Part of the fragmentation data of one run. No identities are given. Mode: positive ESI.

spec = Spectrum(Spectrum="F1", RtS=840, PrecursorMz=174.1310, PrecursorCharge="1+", peakList=[(57.070, 2), (62.006, 1), (80.945, 1), (81.945, 2), (82.942, 1), (84.944, 3), (88.021, 2), (96.964, 2), (98.959, 31), (100.938, 2), (111.044, 2), (114.964, 3), (115.075, 1), (116.966, 3), (117.966, 3), (118.067, 7), (118.964, 2), (122.009, 1), (130.982, 3), (131.982, 5), (132.081, 11), (132.979, 2), (142.004, 1), (142.949, 5), (144.081, 1), (145.088, 2), (145.998, 3), (146.995, 1), (157.998, 2), (158.097, 1), (159.016, 4), (159.104, 3), (160.014, 40), (160.961, 8), (161.010, 20), (174.128, 100)])

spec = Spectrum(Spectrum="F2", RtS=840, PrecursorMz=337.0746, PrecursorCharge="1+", peakList=[(173.095, 1), (204.087, 1), (207.099, 1), (207.196, 1), (218.867, 3), (219.128, 1), (220.885, 1), (258.865, 1), (308.902, 2), (337.075, 100)])

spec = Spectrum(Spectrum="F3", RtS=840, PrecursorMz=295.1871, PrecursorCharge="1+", peakList=[(54.938, 2), (60.081, 86), (84.960, 7), (85.028, 1), (90.976, 2), (172.864, 1), (174.901, 8), (190.871, 2), (192.911, 6), (201.863, 3), (202.895, 2), (204.085, 3), (208.882, 5), (220.907, 3), (221.111, 2), (225.885, 2), (230.889, 3), (236.877, 3), (238.913, 2), (248.901, 16), (249.898, 2), (250.892, 4), (251.865, 2), (254.887, 3), (263.200, 3), (266.912, 7), (267.917, 1), (268.901, 3), (277.215, 2), (280.917, 2), (281.909, 4), (295.186, 100)])

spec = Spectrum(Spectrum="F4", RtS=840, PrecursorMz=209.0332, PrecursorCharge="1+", peakList=[(84.960, 100), (98.987, 4), (100.958, 4), (101.987, 1), (102.970, 15), (116.986, 2), (116.999, 1), (120.981, 3), (134.994, 2), (144.949, 1), (144.985, 8), (149.011, 2), (162.959, 3), (162.996, 25), (177.010, 6), (181.004, 3), (195.020, 1)])

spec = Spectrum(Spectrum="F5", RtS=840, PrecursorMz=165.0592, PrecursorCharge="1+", peakList=[(56.965, 4), (58.943, 3), (69.983, 4), (70.980, 7), (74.938, 3), (75.945, 3), (84.960, 100), (87.993, 5), (88.953, 3), (88.991, 5), (91.940, 9), (92.948, 4), (102.009, 8), (102.970, 14), (103.005, 4), (104.948, 35), (104.963, 5), (105.965, 5), (106.004, 6), (106.964, 35), (107.000, 4), (116.986, 8), (118.963, 3), (119.019, 7), (120.020, 45), (120.943, 4), (120.980, 8), (121.016, 20), (122.958, 6), (125.039, 3), (134.036, 7), (134.996, 7), (138.030, 10), (138.953, 5), (139.027, 5), (152.969, 8)])

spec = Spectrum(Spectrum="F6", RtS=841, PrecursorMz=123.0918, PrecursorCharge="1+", peakList=[(59.930, 5), (60.938, 6), (67.055, 1), (76.933, 2), (77.941, 4), (80.049, 1), (81.069, 3), (83.060, 1), (90.948, 1), (93.935, 7), (94.944, 4), (95.086, 2), (95.951, 3), (96.044, 1), (99.003, 2), (105.069, 1), (106.943, 39), (107.944, 2), (108.959, 21), (109.966, 3), (113.019, 2), (118.943, 1), (120.959, 4), (123.094, 100)])

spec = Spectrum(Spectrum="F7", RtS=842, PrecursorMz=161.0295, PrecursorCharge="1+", peakList=[(68.982, 1), (86.993, 1), (95.009, 2), (96.937, 10), (97.004, 4), (101.008, 2), (102.947, 1), (105.003, 2), (113.019, 14), (114.948, 6), (115.014, 100), (119.017, 5), (119.951, 2), (127.035, 42), (128.965, 1), (129.030, 96), (130.034, 1), (130.944, 1), (132.959, 8), (133.025, 15), (133.064, 1), (137.030, 2), (146.974, 8), (147.016, 7), (147.041, 11), (159.012, 1), (161.030, 1)])

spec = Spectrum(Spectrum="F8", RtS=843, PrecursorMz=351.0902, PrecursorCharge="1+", peakList=[(84.960, 1), (90.976, 3), (155.059, 1), (191.019, 1), (204.087, 7), (218.868, 2), (220.882, 1), (258.864, 1), (274.981, 1), (276.866, 1), (282.900, 1), (308.900, 1), (319.221, 3), (322.919, 3), (336.069, 1), (351.090, 100)])

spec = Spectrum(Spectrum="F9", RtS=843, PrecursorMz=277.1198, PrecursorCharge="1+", peakList=[(57.070, 10), (84.959, 7), (90.977, 5), (95.085, 5), (147.044, 17), (165.054, 32), (173.079, 6), (195.947, 4), (203.108, 5), (221.117, 24), (230.920, 5), (231.053, 9), (231.925, 11), (232.927, 4), (235.170, 11), (248.935, 11), (249.940, 7), (262.927, 7), (277.121, 100)])

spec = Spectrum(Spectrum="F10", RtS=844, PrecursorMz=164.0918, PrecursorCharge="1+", peakList=[(55.935, 3), (55.945, 5), (56.942, 9), (68.982, 17), (72.937, 14), (74.953, 15), (86.953, 8), (86.993, 11), (87.971, 14), (88.932, 3), (88.968, 34), (89.940, 3), (90.948, 14), (99.935, 76), (100.931, 3), (101.008, 40), (102.055, 4), (102.948, 6), (103.967, 5), (104.963, 69), (105.003, 5), (105.935, 11), (117.946, 59), (118.943, 11), (118.979, 5), (119.019, 100), (122.974, 9), (131.961, 23), (132.904, 4), (132.958, 23), (133.034, 8), (135.956, 11), (136.953, 2), (137.029, 10), (149.972, 14), (150.969, 17)])

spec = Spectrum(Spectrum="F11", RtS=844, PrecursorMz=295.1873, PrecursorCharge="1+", peakList=[(54.938, 2), (60.081, 100), (84.960, 11), (90.977, 3), (174.900, 11), (180.888, 3), (192.911, 11), (195.876, 2), (197.889, 2), (201.812, 1), (204.088, 3), (208.883, 5), (210.921, 2), (213.885, 2), (219.876, 2), (220.905, 5), (225.886, 2), (226.897, 3), (230.893, 3), (236.876, 6), (238.917, 2), (247.908, 1), (248.900, 19), (250.893, 5), (251.867, 2), (254.889, 6), (262.915, 3), (263.203, 7), (266.912, 14), (267.921, 2), (268.902, 6), (269.874, 3), (277.216, 3), (280.922, 5), (281.915, 4), (282.921, 2)])

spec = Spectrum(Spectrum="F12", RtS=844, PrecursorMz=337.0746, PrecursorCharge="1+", peakList=[(75.966, 1), (84.959, 1), (195.099, 1), (218.868, 3), (218.950, 1), (219.866, 1), (220.881, 1), (258.862, 1), (308.903, 2), (322.920, 1), (337.075, 100)])

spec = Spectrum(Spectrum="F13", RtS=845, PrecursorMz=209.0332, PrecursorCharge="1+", peakList=[(84.960, 100), (98.986, 4), (100.958, 4), (101.986, 1), (102.970, 14), (116.985, 2), (116.999, 2), (120.981, 3), (131.002, 1), (134.998, 2), (144.948, 2), (144.990, 8), (149.011, 2), (162.959, 3), (162.996, 25), (177.008, 6), (181.004, 3)])

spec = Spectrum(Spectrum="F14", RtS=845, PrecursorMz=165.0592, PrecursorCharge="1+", peakList=[(56.965, 4), (58.943, 3), (69.983, 4), (70.980, 9), (74.938, 3), (84.960, 100), (87.993, 5), (88.990, 5), (91.939, 8), (92.948, 4), (102.009, 9), (102.970, 12), (103.005, 5), (104.948, 36), (104.963, 6), (105.965, 6), (106.004, 4), (106.964, 35), (106.999, 3), (116.986, 8), (118.963, 3), (119.019, 8), (120.020, 45), (120.943, 4), (120.980, 6), (121.016, 21), (122.958, 5), (125.039, 4), (134.035, 6), (134.959, 3), (134.996, 7), (135.032, 3), (138.030, 9), (138.953, 4), (139.026, 4), (152.969, 7)])

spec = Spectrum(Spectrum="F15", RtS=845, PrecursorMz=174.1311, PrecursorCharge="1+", peakList=[(57.070, 2), (62.006, 1), (80.945, 1), (81.945, 1), (82.942, 1), (84.944, 3), (84.959, 1), (88.021, 2), (96.962, 2), (98.959, 31), (99.955, 1), (100.938, 2), (114.964, 3), (116.967, 3), (117.966, 3), (118.067, 7), (118.962, 2), (122.009, 2), (128.935, 1), (130.983, 2), (131.982, 5), (132.081, 10), (132.979, 2), (142.949, 5), (144.081, 1), (144.998, 1), (145.089, 2), (145.999, 3), (146.995, 1), (157.998, 3), (159.015, 5), (159.104, 3), (160.014, 41), (160.961, 8), (161.010, 19), (174.128, 100)])

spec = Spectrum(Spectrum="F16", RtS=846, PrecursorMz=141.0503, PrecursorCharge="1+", peakList=[(63.065, 2), (95.009, 8), (95.085, 2), (96.963, 7), (99.003, 4), (113.019, 70), (125.039, 3), (127.013, 4), (127.034, 100)])

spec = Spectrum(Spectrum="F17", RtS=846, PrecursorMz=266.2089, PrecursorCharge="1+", peakList=[(56.965, 23), (60.081, 2), (71.952, 11), (84.960, 6), (98.984, 3), (131.001, 3), (140.896, 6), (142.073, 2), (158.906, 5), (160.097, 2), (176.914, 3), (183.037, 2), (188.917, 3), (206.926, 12), (209.123, 2), (219.897, 3), (220.902, 3), (220.946, 3), (221.993, 3), (222.997, 2), (224.886, 2), (224.938, 7), (227.133, 2), (235.101, 3), (237.909, 7), (238.955, 3), (241.109, 3), (251.922, 3), (253.111, 37), (266.213, 100)])

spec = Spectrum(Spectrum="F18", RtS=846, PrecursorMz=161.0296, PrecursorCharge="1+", peakList=[(68.982, 2), (86.060, 1), (86.993, 1), (88.021, 1), (95.009, 2), (96.938, 11), (97.004, 5), (101.008, 2), (101.021, 1), (102.948, 1), (103.939, 1), (113.019, 14), (114.948, 6), (115.015, 100), (119.017, 5), (119.085, 1), (127.012, 1), (127.035, 41), (128.965, 1), (129.030, 97), (130.943, 2), (132.959, 7), (133.025, 14), (133.064, 1), (137.029, 1), (146.974, 9), (147.015, 8), (147.041, 9), (159.013, 2), (161.030, 1)])

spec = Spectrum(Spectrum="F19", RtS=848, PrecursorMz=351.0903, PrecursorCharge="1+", peakList=[(79.891, 1), (84.960, 2), (90.976, 2), (103.055, 1), (191.015, 1), (202.873, 1), (204.087, 5), (218.867, 3), (220.885, 1), (258.865, 2), (263.059, 5), (274.982, 1), (281.071, 2), (319.076, 1), (319.224, 1), (322.916, 2), (351.090, 100)])

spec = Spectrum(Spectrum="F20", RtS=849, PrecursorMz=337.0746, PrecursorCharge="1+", peakList=[(84.959, 1), (103.852, 1), (144.998, 1), (218.867, 4), (219.872, 1), (220.882, 1), (221.109, 1), (258.859, 1), (276.870, 1), (308.895, 3), (322.916, 1), (323.115, 1), (337.075, 100)])

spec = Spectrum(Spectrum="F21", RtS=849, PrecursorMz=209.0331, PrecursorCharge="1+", peakList=[(84.960, 100), (98.987, 4), (100.958, 5), (101.986, 2), (102.970, 14), (116.986, 2), (116.999, 1), (120.981, 3), (134.997, 2), (144.949, 2), (144.985, 7), (149.011, 2), (162.959, 4), (162.996, 24), (177.007, 6), (181.005, 3)])

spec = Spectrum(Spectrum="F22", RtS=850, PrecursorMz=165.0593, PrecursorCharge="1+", peakList=[(56.965, 5), (69.983, 5), (70.980, 9), (74.938, 3), (75.945, 3), (84.960, 100), (87.994, 6), (88.990, 5), (91.940, 10), (92.948, 5), (102.009, 9), (102.970, 14), (103.006, 4), (104.948, 38), (104.963, 5), (105.965, 5), (106.004, 5), (106.964, 38), (107.000, 3), (116.986, 8), (118.963, 3), (119.019, 7), (120.020, 45), (120.943, 4), (120.980, 7), (121.016, 22), (122.958, 6), (125.039, 3), (134.036, 6), (134.959, 3), (134.996, 7), (135.032, 3), (138.030, 10), (138.954, 5), (139.027, 4), (152.969, 9)])

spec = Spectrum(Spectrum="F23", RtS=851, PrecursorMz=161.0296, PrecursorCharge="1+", peakList=[(68.982, 2), (86.060, 1), (86.993, 1), (88.021, 2), (95.009, 2), (96.938, 10), (97.004, 5), (97.938, 1), (101.008, 1), (102.948, 1), (105.003, 1), (105.070, 1), (113.019, 13), (114.948, 5), (115.015, 100), (119.017, 6), (119.951, 2), (127.013, 1), (127.035, 43), (128.964, 2), (129.030, 100), (130.033, 1), (132.959, 7), (133.025, 16), (133.064, 7), (133.101, 1), (137.031, 2), (146.974, 9), (147.015, 7), (147.041, 12), (159.014, 1), (161.031, 1)])

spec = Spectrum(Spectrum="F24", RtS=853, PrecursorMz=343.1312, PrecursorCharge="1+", peakList=[(84.959, 3), (105.033, 5), (111.039, 1), (163.076, 9), (237.079, 3), (240.231, 16), (283.152, 1), (285.875, 1), (297.189, 2), (297.875, 4), (311.154, 6), (311.893, 1), (315.190, 2), (315.883, 7), (329.160, 4), (329.899, 4), (343.129, 100)])

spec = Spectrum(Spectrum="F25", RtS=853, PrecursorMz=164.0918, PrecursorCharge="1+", peakList=[(55.935, 3), (55.945, 4), (56.942, 7), (68.982, 16), (72.937, 14), (74.953, 14), (86.953, 8), (86.993, 11), (87.971, 15), (88.932, 3), (88.968, 30), (89.940, 3), (90.948, 13), (99.935, 73), (100.931, 2), (101.008, 40), (102.055, 3), (102.948, 6), (103.966, 5), (104.963, 65), (105.003, 5), (105.935, 9), (117.946, 59), (118.943, 11), (118.980, 5), (119.019, 100), (122.974, 8), (131.961, 25), (132.904, 3), (132.958, 22), (133.035, 8), (135.956, 11), (136.954, 3), (137.029, 11), (149.972, 14), (150.969, 14)])

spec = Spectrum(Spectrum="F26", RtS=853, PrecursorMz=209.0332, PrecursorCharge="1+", peakList=[(84.960, 100), (98.987, 4), (100.959, 5), (102.970, 16), (116.986, 3), (117.000, 1), (120.981, 4), (134.998, 3), (144.949, 2), (144.985, 7), (149.012, 2), (162.959, 4), (162.995, 26), (177.008, 6), (181.003, 3)])

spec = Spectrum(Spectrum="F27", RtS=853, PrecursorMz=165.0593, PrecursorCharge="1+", peakList=[(56.965, 4), (58.943, 3), (69.983, 4), (70.980, 9), (74.937, 3), (84.960, 100), (87.994, 5), (88.990, 6), (91.939, 10), (92.948, 5), (102.009, 10), (102.970, 13), (103.005, 4), (104.948, 40), (104.963, 5), (105.965, 5), (106.004, 6), (106.964, 39), (107.000, 4), (116.986, 8), (118.964, 3), (119.019, 8), (120.020, 48), (120.943, 5), (120.981, 8), (121.016, 25), (122.959, 5), (125.039, 3), (134.035, 7), (134.959, 3), (134.996, 7), (135.032, 3), (138.030, 11), (138.954, 5), (139.027, 5), (152.969, 9)])

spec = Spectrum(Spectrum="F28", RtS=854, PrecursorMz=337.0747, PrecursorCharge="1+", peakList=[(186.921, 1), (195.096, 1), (204.087, 1), (218.869, 4), (219.874, 1), (220.884, 1), (235.166, 1), (258.862, 1), (276.874, 1), (291.116, 1), (308.895, 3), (322.916, 1), (323.126, 1), (337.074, 100)])

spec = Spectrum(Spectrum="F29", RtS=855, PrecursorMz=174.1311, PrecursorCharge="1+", peakList=[(57.070, 2), (80.945, 1), (81.945, 1), (82.942, 1), (84.944, 3), (84.959, 1), (88.022, 2), (96.964, 2), (97.966, 1), (98.959, 34), (98.983, 1), (100.939, 2), (114.964, 3), (116.967, 3), (117.966, 3), (118.068, 6), (118.964, 2), (122.010, 2), (128.934, 1), (130.982, 2), (131.982, 4), (132.081, 12), (132.979, 2), (142.949, 5), (144.080, 1), (145.088, 2), (145.998, 3), (146.995, 2), (157.999, 2), (158.096, 1), (159.016, 4), (159.104, 3), (160.014, 37), (160.961, 9), (161.010, 19), (174.128, 100)])

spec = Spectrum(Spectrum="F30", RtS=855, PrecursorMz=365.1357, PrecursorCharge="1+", peakList=[(90.976, 2), (203.049, 2), (219.084, 3), (243.098, 3), (336.890, 2), (365.132, 100)])

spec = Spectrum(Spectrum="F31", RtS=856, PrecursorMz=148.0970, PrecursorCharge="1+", peakList=[(84.960, 100), (88.076, 5), (102.970, 16), (116.986, 3), (120.981, 4), (121.027, 3), (134.996, 2), (148.093, 2)])

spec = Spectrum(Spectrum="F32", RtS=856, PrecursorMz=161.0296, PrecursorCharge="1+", peakList=[(68.982, 2), (83.929, 1), (86.060, 1), (86.993, 1), (88.021, 1), (95.008, 2), (96.938, 11), (97.004, 5), (101.008, 1), (101.021, 1), (105.003, 2), (113.019, 15), (114.949, 5), (115.014, 100), (116.053, 1), (119.017, 5), (119.951, 1), (127.035, 44), (128.964, 2), (129.030, 100), (130.033, 1), (130.942, 1), (132.959, 7), (133.025, 14), (133.064, 2), (137.030, 2), (146.974, 9), (147.015, 7), (147.041, 10), (159.013, 1)])

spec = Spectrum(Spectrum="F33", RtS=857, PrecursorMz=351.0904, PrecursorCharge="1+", peakList=[(85.026, 1), (90.976, 3), (109.102, 1), (123.117, 1), (145.066, 1), (185.194, 1), (191.016, 1), (202.876, 1), (204.088, 4), (218.061, 1), (218.104, 1), (218.869, 3), (219.875, 1), (220.883, 1), (258.859, 1), (276.873, 1), (282.905, 1), (319.221, 1), (322.921, 2), (351.090, 100)])

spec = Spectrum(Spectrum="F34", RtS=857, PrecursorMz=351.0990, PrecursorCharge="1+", peakList=[(90.976, 48), (139.107, 17), (185.130, 16), (191.017, 30), (204.087, 100), (218.867, 61), (219.246, 27), (220.885, 24), (255.132, 18), (258.864, 25), (276.870, 24), (308.904, 19), (319.075, 34), (319.151, 22), (319.226, 39), (320.074, 21), (322.843, 17), (322.907, 86)])

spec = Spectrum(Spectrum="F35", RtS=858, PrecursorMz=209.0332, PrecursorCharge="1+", peakList=[(84.960, 100), (85.065, 1), (98.987, 4), (100.958, 5), (101.987, 1), (102.970, 15), (116.985, 2), (116.999, 2), (120.981, 4), (134.997, 2), (144.949, 2), (144.984, 8), (149.011, 2), (162.959, 4), (162.995, 23), (177.009, 6), (181.004, 3)])

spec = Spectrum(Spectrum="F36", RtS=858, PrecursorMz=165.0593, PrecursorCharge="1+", peakList=[(56.965, 5), (58.943, 3), (69.983, 5), (70.980, 9), (74.937, 4), (84.960, 100), (87.994, 6), (88.990, 6), (91.940, 10), (92.948, 5), (102.009, 9), (102.970, 14), (103.005, 5), (104.948, 43), (104.963, 6), (105.965, 6), (106.004, 6), (106.964, 44), (107.000, 4), (116.986, 8), (118.964, 4), (119.019, 8), (120.020, 53), (120.943, 5), (120.980, 8), (121.016, 25), (122.958, 7), (125.039, 3), (134.035, 7), (134.996, 7), (135.032, 3), (138.030, 11), (138.953, 5), (139.027, 6), (151.971, 3), (152.969, 10)])

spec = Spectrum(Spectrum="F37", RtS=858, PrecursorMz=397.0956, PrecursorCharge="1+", peakList=[(56.965, 2), (65.039, 1), (91.054, 100), (92.058, 2), (129.022, 2), (131.038, 8), (149.049, 6), (160.993, 2), (165.023, 3), (179.002, 4), (197.012, 6), (215.021, 1), (235.063, 13), (253.074, 42), (254.077, 2), (261.042, 3), (267.089, 3), (271.085, 12), (279.053, 32), (293.068, 4), (297.064, 62), (298.067, 3), (311.079, 8), (313.039, 4), (315.076, 2), (397.094, 29)])

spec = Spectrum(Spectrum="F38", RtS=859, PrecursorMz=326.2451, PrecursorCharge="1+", peakList=[(60.081, 92), (84.960, 10), (98.984, 100), (174.991, 32), (186.222, 5), (202.899, 4), (247.905, 7), (248.901, 13), (250.999, 7), (266.913, 5), (279.918, 11)])

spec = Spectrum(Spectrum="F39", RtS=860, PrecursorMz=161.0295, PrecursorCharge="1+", peakList=[(68.982, 2), (86.993, 1), (88.022, 1), (95.009, 2), (96.937, 11), (97.004, 6), (101.008, 2), (105.003, 1), (113.019, 13), (114.949, 6), (115.015, 100), (119.016, 4), (119.950, 1), (127.035, 43), (128.964, 2), (129.030, 94), (130.944, 1), (132.959, 6), (133.025, 13), (133.065, 1), (137.029, 2), (146.974, 8), (147.015, 9), (147.041, 9), (159.013, 2), (161.030, 2)])

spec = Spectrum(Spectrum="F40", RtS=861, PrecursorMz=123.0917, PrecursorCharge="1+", peakList=[(59.930, 4), (59.941, 2), (60.938, 5), (64.889, 1), (67.054, 1), (76.933, 2), (77.940, 4), (78.949, 1), (80.050, 1), (81.059, 1), (81.070, 3), (83.061, 2), (90.948, 2), (93.936, 7), (94.944, 5), (95.085, 2), (95.951, 2), (96.044, 1), (99.003, 2), (106.943, 38), (107.944, 2), (108.959, 22), (109.966, 3), (111.947, 1), (118.943, 1), (120.960, 4), (123.094, 100)])

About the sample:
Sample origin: Mus musculus
Instrument: Q Exactive HF
Study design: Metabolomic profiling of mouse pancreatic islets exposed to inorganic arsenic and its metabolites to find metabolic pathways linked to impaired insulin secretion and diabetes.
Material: pancreatic islets
Title: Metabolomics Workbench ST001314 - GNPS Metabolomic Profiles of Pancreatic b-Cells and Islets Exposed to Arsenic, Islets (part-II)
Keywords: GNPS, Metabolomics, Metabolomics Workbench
